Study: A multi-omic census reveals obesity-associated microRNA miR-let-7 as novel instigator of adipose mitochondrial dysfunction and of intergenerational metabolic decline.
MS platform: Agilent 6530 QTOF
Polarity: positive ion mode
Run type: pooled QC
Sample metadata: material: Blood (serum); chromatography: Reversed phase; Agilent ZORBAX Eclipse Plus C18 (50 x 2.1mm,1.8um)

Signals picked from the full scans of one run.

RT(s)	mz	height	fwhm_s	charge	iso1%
72	136.055	1.0e3	4	-	-
72	318.057	9.1e2	2	-	-
72	337.921	9.2e2	2	-	-
72	227.078	7.7e2	2	-	-
72	303.983	7.3e2	3	-	-
72	220.012	2.2e3	2	-	-
72	241.078	1.8e3	2	-	-
72	301.112	1.2e3	3	-	-
72	205.060	7.6e2	3	-	-
72	277.969	7.5e2	3	-	-
72	320.134	7.3e2	2	-	-
73	55.055	2.3e3	3	-	-
73	330.058	9.8e2	1	-	-
73	163.057	7.8e2	3	-	-
73	173.089	8.6e2	2	-	-
73	174.109	8.3e2	3	-	-
73	250.143	7.7e2	2	-	-
73	244.093	7.0e2	2	-	-
74	251.162	1.8e3	3	-	-
74	170.039	1.8e3	4	-	-
74	245.078	1.2e3	6	-	-
74	336.126	1.1e3	5	-	-
74	402.957	8.0e2	5	-	-
74	332.927	7.5e2	5	-	-
74	249.154	1.9e3	5	-	-
74	171.018	1.3e3	4	-	-
74	178.122	1.0e3	3	-	-
74	289.040	9.4e2	4	-	-
75	212.975	1.7e3	5	-	-
75	357.214	1.2e3	7	-	-
75	206.967	1.1e3	6	-	-
75	206.101	8.1e2	2	-	-
75	117.072	7.4e2	5	-	-
75	172.038	2.4e3	4	-	-
75	126.021	1.4e3	4	-	-
75	359.000	9.3e2	3	-	-
75	248.068	8.3e2	2	-	-
75	88.076	7.8e2	7	-	-
75	276.010	7.4e2	3	-	-
75	203.138	3.2e3	5	-	-
75	90.055	2.8e3	4	-	-
75	289.136	2.4e3	3	-	-
75	177.025	2.3e3	4	-	-
75	441.109	1.7e3	3	1	33
75	248.952	1.3e3	5	-	-
75	463.095	1.2e3	2	-	-
76	310.947	1.2e3	5	-	-
76	224.130	9.7e2	4	-	-
76	345.177	2.2e3	3	-	-
76	266.055	1.2e3	2	-	-
76	477.172	1.1e3	2	-	-
76	359.165	1.0e3	1	-	-
76	367.159	9.0e2	3	-	-
76	163.060	7.3e2	3	-	-
76	341.156	3.3e3	3	1	17
76	269.075	1.3e3	2	-	-
76	333.178	1.0e3	2	-	-
77	196.098	3.8e3	2	-	-
77	100.076	2.6e3	8	-	-
77	86.097	2.4e3	2	-	-
77	224.126	7.6e2	5	-	-
77	233.049	9.4e2	3	-	-
77	174.951	9.4e2	3	-	-
77	126.050	8.5e2	2	-	-
77	189.088	2.5e3	4	-	-
77	314.125	2.2e3	3	1	24
77	130.007	1.2e3	6	-	-
78	149.090	1.0e3	2	-	-
78	265.024	8.9e2	6	-	-
78	227.041	8.4e2	5	-	-
78	158.004	2.3e3	8	-	-
78	158.962	1.9e3	4	-	-
78	163.115	1.6e3	7	-	-
78	136.051	1.1e3	2	-	-
78	140.065	3.5e3	3	-	-
78	140.032	3.0e3	2	-	-
78	323.005	1.2e3	3	-	-
78	102.013	1.2e3	5	-	-
78	261.013	9.2e2	2	-	-
78	342.076	7.9e2	2	-	-
78	959.970	7.2e2	4	-	-
79	162.014	4.2e3	3	-	-
79	126.018	1.5e3	2	-	-
79	173.042	8.3e2	2	-	-
79	370.053	7.9e2	6	-	-
79	165.013	2.3e3	2	-	-
79	943.991	1.8e3	81	-	-
79	263.077	9.8e2	4	-	-
79	81.520	7.4e2	6	-	-
79	220.116	1.3e3	4	-	-
80	316.001	2.4e3	2	-	-
80	113.035	2.0e3	1	-	-
80	343.160	9.0e2	2	-	-
80	571.041	3.3e3	2	-	-
80	144.100	3.0e3	3	-	-
80	259.005	1.8e3	2	-	-
80	220.120	1.4e3	3	-	-
80	500.985	1.2e3	3	-	-
80	390.985	3.3e3	1	-	-
80	549.056	3.3e3	2	1	25
80	359.047	3.0e3	1	-	-
80	337.064	2.8e3	2	-	-
80	447.689	2.3e3	2	2	44
80	286.140	2.1e3	2	-	-
80	282.123	2.0e3	2	-	-
80	397.034	2.0e3	2	-	-
80	299.958	1.4e3	3	-	-
80	141.043	1.1e3	2	-	-
80	894.368	9.6e2	2	-	-
80	206.992	8.0e2	2	-	-
81	310.973	3.1e3	3	-	-
81	294.015	2.1e3	3	-	-
81	375.012	1.9e3	2	-	-
81	250.974	1.5e3	3	-	-
81	158.043	8.6e2	2	-	-
81	633.071	8.0e2	2	-	-
81	176.053	2.2e3	3	-	-
81	258.105	1.4e3	3	-	-
81	269.012	1.2e3	2	-	-
81	102.128	7.4e2	3	-	-
81	275.027	3.8e3	2	-	-
81	198.039	3.0e3	2	-	-
81	156.070	2.7e3	4	-	-
81	190.119	1.7e3	3	-	-
81	593.021	1.0e3	2	-	-
82	578.118	3.8e3	2	1	24
82	270.958	2.4e3	2	-	-
82	148.053	2.0e3	2	-	-
82	373.049	1.3e3	3	-	-
82	150.977	1.2e3	3	-	-
82	176.095	1.1e3	2	-	-
82	160.132	2.6e3	8	-	-
82	164.921	1.6e3	2	-	-
82	279.575	1.5e3	2	-	-
82	600.101	1.3e3	2	-	-
82	174.955	1.1e3	8	-	-
82	166.077	9.9e2	2	-	-
82	332.953	8.1e2	4	-	-
82	143.118	1.7e3	3	-	-
82	152.153	1.3e3	2	-	-
82	427.087	1.1e3	5	-	-
82	247.017	1.0e3	2	-	-
82	364.059	8.4e2	3	-	-
82	332.963	7.5e2	3	-	-
82	384.034	7.2e2	1	-	-
83	181.008	3.1e3	2	-	-
83	233.984	2.5e3	3	-	-
83	63.045	2.4e3	2	-	-
83	106.049	2.3e3	4	-	-
83	61.010	2.2e3	2	-	-
83	311.037	1.2e3	1	-	-
83	158.118	1.1e3	2	-	-
83	273.085	3.2e3	1	-	-
83	140.068	1.6e3	2	-	-
83	181.068	1.1e3	2	-	-
83	202.030	8.7e2	4	-	-
83	339.090	8.2e2	2	-	-
83	200.037	7.9e2	2	-	-
83	168.063	7.2e2	1	-	-
83	172.041	3.9e3	3	-	-
83	98.985	2.9e3	4	-	-
83	120.065	1.4e3	2	-	-
83	45.034	1.2e3	2	-	-
83	119.035	8.7e2	3	-	-
83	257.088	7.8e2	3	-	-
83	254.122	7.1e2	2	-	-
84	405.027	2.3e3	2	-	-
84	258.982	1.9e3	1	-	-
84	74.061	1.1e3	4	-	-
84	345.127	1.1e3	1	-	-
84	356.951	1.1e3	2	-	-
84	335.976	1.0e3	4	-	-
84	373.036	9.2e2	2	-	-
84	246.055	8.0e2	2	-	-
84	570.959	1.1e3	3	-	-
84	86.061	7.0e2	1	-	-
84	665.016	3.2e3	3	-	-
84	351.054	2.5e3	2	-	-
84	126.021	1.8e3	7	-	-
85	252.973	3.7e3	4	-	-
85	212.011	3.4e3	2	-	-
85	431.009	2.4e3	3	-	-
85	258.110	1.4e3	3	-	-
85	901.003	8.8e2	2	-	-
85	673.968	8.1e2	2	-	-
85	450.123	7.7e2	1	-	-
85	309.033	7.0e2	2	-	-
85	469.106	4.1e3	2	-	-
85	444.993	2.8e3	3	-	-
85	111.008	2.4e3	3	-	-
85	156.074	2.2e3	6	-	-
85	674.969	1.8e3	3	-	-
85	120.067	1.7e3	5	-	-
85	548.978	1.5e3	4	-	-
85	43.019	1.2e3	3	-	-
85	415.968	1.0e3	3	-	-
85	520.982	1.0e3	2	-	-
85	680.990	9.7e2	3	-	-
85	910.964	9.3e2	3	-	-
85	654.972	8.8e2	2	-	-
